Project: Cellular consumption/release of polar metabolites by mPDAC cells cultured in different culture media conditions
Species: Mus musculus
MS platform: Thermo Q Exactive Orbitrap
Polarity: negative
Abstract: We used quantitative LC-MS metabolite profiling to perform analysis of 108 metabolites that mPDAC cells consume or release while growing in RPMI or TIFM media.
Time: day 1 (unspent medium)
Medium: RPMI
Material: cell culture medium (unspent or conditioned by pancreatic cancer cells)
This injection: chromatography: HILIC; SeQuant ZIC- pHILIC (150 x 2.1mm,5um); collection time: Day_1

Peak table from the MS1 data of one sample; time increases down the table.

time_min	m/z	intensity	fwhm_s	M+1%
10.68	159.598	3.3e4	17	-
10.68	167.022	2.5e4	7	-
10.68	126.021	2.3e4	13	-
10.68	85.250	2.3e4	19	-
10.68	149.316	2.2e4	24	-
10.68	197.527	2.2e4	17	-
10.68	116.960	2.1e4	37	-
10.68	104.413	2.0e4	25	-
10.68	98.816	1.9e4	6	-
10.68	360.115	1.9e4	8	-
10.70	136.059	1.3e5	11	-
10.70	136.027	8.1e4	14	-
10.70	236.046	4.6e4	8	-
10.70	320.997	4.6e4	7	-
10.70	339.043	4.4e4	11	-
10.70	490.203	4.1e4	10	-
10.70	668.073	3.4e4	13	82
10.70	753.659	2.9e4	18	-
10.70	136.086	2.8e4	22	-
10.70	469.732	2.7e4	22	-
10.70	337.002	2.3e4	11	-
10.70	75.037	2.1e4	12	-
10.70	287.173	2.0e4	6	-
10.70	85.196	1.9e4	15	-
10.72	311.011	1.6e5	18	-
10.72	383.976	9.2e4	16	-
10.72	198.020	7.1e4	15	-
10.72	122.026	5.2e4	26	-
10.72	77.970	3.8e4	7	-
10.72	464.162	2.6e4	10	-
10.72	256.238	2.3e4	130	-
10.72	143.109	2.3e4	66	-
10.72	112.986	2.0e4	28	-
10.73	312.008	1.1e5	17	-
10.73	166.016	7.7e4	11	-
10.73	196.040	6.5e4	11	-
10.73	159.541	4.9e4	17	-
10.73	309.008	4.3e4	20	-
10.73	263.991	3.6e4	19	-
10.73	523.375	3.4e4	30	-
10.73	553.845	3.0e4	7	-
10.73	157.052	2.8e4	34	-
10.73	423.932	2.6e4	70	-
10.73	188.463	2.5e4	6	-
10.73	753.673	1.9e4	13	-
10.75	181.037	7.3e4	5	-
10.75	128.046	6.5e4	11	-
10.75	362.998	4.3e4	8	-
10.75	307.102	4.3e4	10	-
10.75	117.058	4.2e4	16	-
10.75	121.040	3.5e4	24	-
10.77	385.043	3.7e4	8	-
10.77	295.000	3.3e4	20	-
10.77	73.049	2.5e4	21	-
10.77	159.482	2.1e4	13	-
10.77	281.141	1.9e4	10	-
10.79	183.051	1.3e5	12	-
10.79	353.152	8.4e4	19	-
10.79	285.021	5.1e4	13	-
10.79	277.966	5.0e4	28	-
10.79	162.032	1.9e4	11	-
10.81	623.138	1.3e5	13	-
10.81	210.092	3.0e4	12	-
10.81	326.030	2.1e4	22	-
10.81	303.016	1.8e4	8	-
10.83	175.026	1.2e5	14	-
10.83	432.991	9.3e4	12	23
10.83	181.053	6.5e4	11	-
10.83	153.068	2.6e4	17	-
10.83	253.885	2.1e4	22	-
10.83	319.138	1.9e4	16	-
10.83	179.040	1.9e4	8	-
10.85	117.020	2.1e5	18	-
10.85	180.062	1.8e5	16	-
10.85	236.955	7.5e4	20	21
10.85	326.015	6.4e4	10	-
10.85	172.966	4.1e4	17	-
10.85	300.979	3.4e4	19	-
10.85	135.046	3.3e4	20	-
10.85	320.898	3.0e4	19	-
10.85	134.974	2.6e4	20	-
10.85	135.031	2.5e4	23	-
10.85	290.090	2.1e4	20	-
10.87	122.968	6.0e4	29	-
10.87	78.919	4.3e4	23	-
10.87	320.014	4.0e4	26	-
10.87	354.029	3.2e4	16	-
10.87	196.905	3.0e4	25	-
10.87	335.072	2.4e4	10	-
10.87	645.118	2.3e4	11	-
10.87	334.000	2.3e4	11	-
10.87	311.064	1.9e4	6	-
10.87	127.052	1.9e4	22	-
10.89	116.929	1.3e5	25	-
10.89	134.037	1.2e5	10	-
10.89	292.894	9.5e4	17	-
10.89	272.885	8.6e4	41	-
10.89	215.035	4.0e4	18	-
10.89	136.938	3.0e4	16	-
10.89	233.976	2.5e4	22	-
